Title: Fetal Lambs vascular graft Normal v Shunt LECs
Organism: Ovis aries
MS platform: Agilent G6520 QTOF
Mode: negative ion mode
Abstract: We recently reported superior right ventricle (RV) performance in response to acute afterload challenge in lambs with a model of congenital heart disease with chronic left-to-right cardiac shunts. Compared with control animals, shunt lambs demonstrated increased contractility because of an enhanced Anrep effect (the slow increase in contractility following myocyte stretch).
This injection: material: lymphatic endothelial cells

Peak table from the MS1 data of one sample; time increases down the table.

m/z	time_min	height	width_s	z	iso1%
136.872	13.23	1.8e3	143	-	-
643.857	13.23	1.7e3	34	-	-
442.109	13.23	1.5e3	15	-	-
749.823	13.27	3.5e3	42	-	-
769.818	13.27	3.3e3	38	-	-
162.962	13.27	2.1e3	18	-	-
1182.614	13.27	1.7e3	45	-	-
382.992	13.28	1.7e3	26	-	-
696.837	13.30	3.6e3	46	-	-
235.006	13.30	2.9e3	43	-	-
928.771	13.30	1.9e3	35	-	-
928.763	13.32	2.0e3	11	-	-
716.839	13.32	1.5e3	17	-	-
822.803	13.33	3.4e3	36	-	-
1014.729	13.33	1.9e3	35	-	-
981.751	13.33	1.6e3	15	-	-
392.937	13.35	5.4e3	63	-	-
646.789	13.35	2.4e3	11	-	-
961.750	13.35	2.2e3	45	-	-
1140.706	13.35	1.6e3	20	-	-
375.874	13.35	1.5e3	12	-	-
540.819	13.37	3.6e3	69	-	-
855.787	13.37	2.8e3	40	-	-
498.900	13.37	2.2e3	49	-	-
143.102	13.37	1.8e3	20	-	-
1120.692	13.37	1.6e3	44	-	-
526.894	13.37	1.5e3	7	-	-
508.842	13.37	1.5e3	34	-	-
522.862	13.38	1.8e3	60	-	-
875.783	13.40	2.6e3	38	-	-
468.857	13.40	2.0e3	59	-	-
981.740	13.40	1.5e3	46	-	-
458.909	13.42	3.9e3	62	-	-
668.766	13.42	2.1e3	61	-	-
719.763	13.42	2.0e3	55	-	-
1067.716	13.42	1.8e3	33	-	-
864.718	13.43	5.8e3	67	-	-
164.979	13.43	3.2e3	103	-	-
192.998	13.43	2.1e3	14	-	-
908.758	13.43	2.1e3	43	-	-
